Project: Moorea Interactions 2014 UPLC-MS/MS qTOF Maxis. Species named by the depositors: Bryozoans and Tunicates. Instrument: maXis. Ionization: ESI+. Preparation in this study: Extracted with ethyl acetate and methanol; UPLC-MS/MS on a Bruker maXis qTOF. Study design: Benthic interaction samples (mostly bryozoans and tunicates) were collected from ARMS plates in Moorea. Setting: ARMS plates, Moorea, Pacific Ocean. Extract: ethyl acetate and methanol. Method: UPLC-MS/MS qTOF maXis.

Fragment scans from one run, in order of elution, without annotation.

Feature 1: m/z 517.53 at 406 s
strong (>30%): 292.01 458.55 459.55
medium (5-30%): 140.82 143.72 159.45 181.76 188.86 266.64 286.54 292.71 293.13 308.51 312.83 351.07 353.75 378.74 452.11 460.53 497.67 503.84 503.93

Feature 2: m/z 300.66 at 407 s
strong (>30%): 47.25 98.82 103.94 105.94 112.81 120.33 124.80 125.74 127.86 129.32 136.71 142.30 157.28 162.69 166.79 171.76 172.67 183.78 186.76 194.13 232.75 248.55

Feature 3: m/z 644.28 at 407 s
strong (>30%): 111.19 163.31 214.64 216.64 300.67 304.51 316.46 329.08 341.77 345.48 346.70 351.62 364.59 376.73 410.54 464.50 486.29 509.48 516.63 526.32 640.44 644.29

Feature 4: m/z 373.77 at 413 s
strong (>30%): 325.82
medium (5-30%): 115.89 116.25 116.88 145.85 155.44 176.81 209.20 218.84 245.10 280.05 288.59 296.03 326.82 327.83 328.80 336.83 337.89 339.28 355.80 356.77 373.76

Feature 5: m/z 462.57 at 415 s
strong (>30%): 293.85 462.56
medium (5-30%): 90.59 125.86 126.84 154.76 162.89 180.83 257.73 276.32 281.01 281.67 282.45 285.18 288.38 289.68 310.30 311.75 340.89 373.69 391.19 391.67

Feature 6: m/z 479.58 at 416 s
strong (>30%): 195.76 340.76
medium (5-30%): 91.35 96.85 123.58 150.92 230.25 257.56 258.72 273.03 281.21 284.83 290.17 316.14 323.61 324.28 341.77 342.75 352.57 374.51 414.85 420.64

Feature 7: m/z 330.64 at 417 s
strong (>30%): 57.04 78.24 97.78 100.19 104.91 105.91 112.81 117.89 118.89 138.25 138.31 140.31 140.84 166.27 176.70 203.80 210.63 213.67 228.61 236.49 239.71 247.70

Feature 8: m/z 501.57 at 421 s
strong (>30%): 199.88 501.57
medium (5-30%): 50.67 110.91 124.54 148.82 154.33 172.81 199.78 200.89 204.16 260.52 310.75 326.74 353.69 376.30 394.95 418.16 455.81 462.14 484.60 499.47

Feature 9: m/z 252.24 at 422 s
strong (>30%): 89.72 102.76 134.68 136.72 139.74 154.69 172.85 174.66 174.83 175.67 175.79 179.69 182.83 192.79 206.81 211.71 212.62 212.70 231.56 234.57 234.59 236.56

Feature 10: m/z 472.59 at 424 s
strong (>30%): 472.59
medium (5-30%): 113.63 122.84 164.82 183.78 217.20 224.55 224.72 242.67 246.67 276.47 282.61 290.08 292.70 300.09 336.34 366.69 384.61 391.25 417.49 428.63 472.63

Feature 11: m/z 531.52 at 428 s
strong (>30%): 103.94 218.82 227.87 472.54 531.54
medium (5-30%): 106.91 139.50 146.75 167.81 183.78 218.86 255.72 255.86 277.73 283.23 287.65 327.77 391.94 397.22 402.21 473.54 473.56

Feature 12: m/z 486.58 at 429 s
strong (>30%): 112.89 176.71 266.57 343.61 389.26 484.59 486.59
medium (5-30%): 164.87 250.69 271.62 328.66 351.32 360.24 365.58 374.48 388.24 400.53 412.77 440.38 444.56 459.76 460.43
